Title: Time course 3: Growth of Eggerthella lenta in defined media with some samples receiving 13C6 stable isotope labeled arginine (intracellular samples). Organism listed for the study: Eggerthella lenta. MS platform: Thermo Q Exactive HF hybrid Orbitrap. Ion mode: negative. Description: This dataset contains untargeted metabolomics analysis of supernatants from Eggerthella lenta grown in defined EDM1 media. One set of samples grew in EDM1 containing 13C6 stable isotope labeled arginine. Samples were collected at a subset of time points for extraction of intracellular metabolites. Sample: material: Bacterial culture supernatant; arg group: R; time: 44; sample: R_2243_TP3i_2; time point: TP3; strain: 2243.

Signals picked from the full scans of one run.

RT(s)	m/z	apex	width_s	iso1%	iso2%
526	87.5475	2.1e4	3	-	-
527	387.1402	2.6e4	6	-	-
527	156.0125	1.8e4	16	-	-
528	131.1092	1.5e5	6	-	-
528	349.2990	5.7e4	3	-	-
528	349.0591	5.6e4	6	-	-
528	146.0486	1.6e4	4	-	-
528	129.9363	1.6e5	11	-	-
528	516.2050	1.5e5	7	26	-
528	210.0651	1.5e5	9	-	-
528	230.0238	1.2e5	8	-	-
528	568.2442	8.5e4	4	-	-
528	98.9392	6.7e4	28	-	-
528	212.0632	5.8e4	10	-	-
528	231.8666	5.2e4	8	-	-
528	231.9938	3.6e4	6	-	-
528	490.1128	3.3e4	4	-	-
528	190.8885	2.8e4	17	-	-
528	775.2781	2.2e4	3	-	-
528	469.1433	2.1e4	4	-	-
528	145.0700	2.0e4	6	-	-
528	184.8898	1.9e4	7	-	-
528	158.9390	1.9e4	6	-	-
528	315.0167	1.7e4	3	-	-
528	174.9298	1.5e4	9	-	-
528	146.0130	1.4e4	3	-	-
528	68.0142	1.2e4	4	-	-
530	231.9182	3.1e4	5	-	-
530	116.9510	2.0e4	5	-	-
530	466.0996	1.9e4	4	-	-
530	501.0804	1.8e4	4	-	-
530	276.0135	1.6e4	4	-	-
530	114.0197	1.3e4	17	-	-
530	230.9406	1.2e4	6	-	-
530	165.0751	1.2e4	16	-	-
530	259.0661	1.4e5	7	5	-
530	449.1093	8.7e4	6	19	23
530	294.0475	8.6e4	8	-	-
530	320.0188	8.2e4	9	-	-
530	135.0299	6.5e4	13	-	-
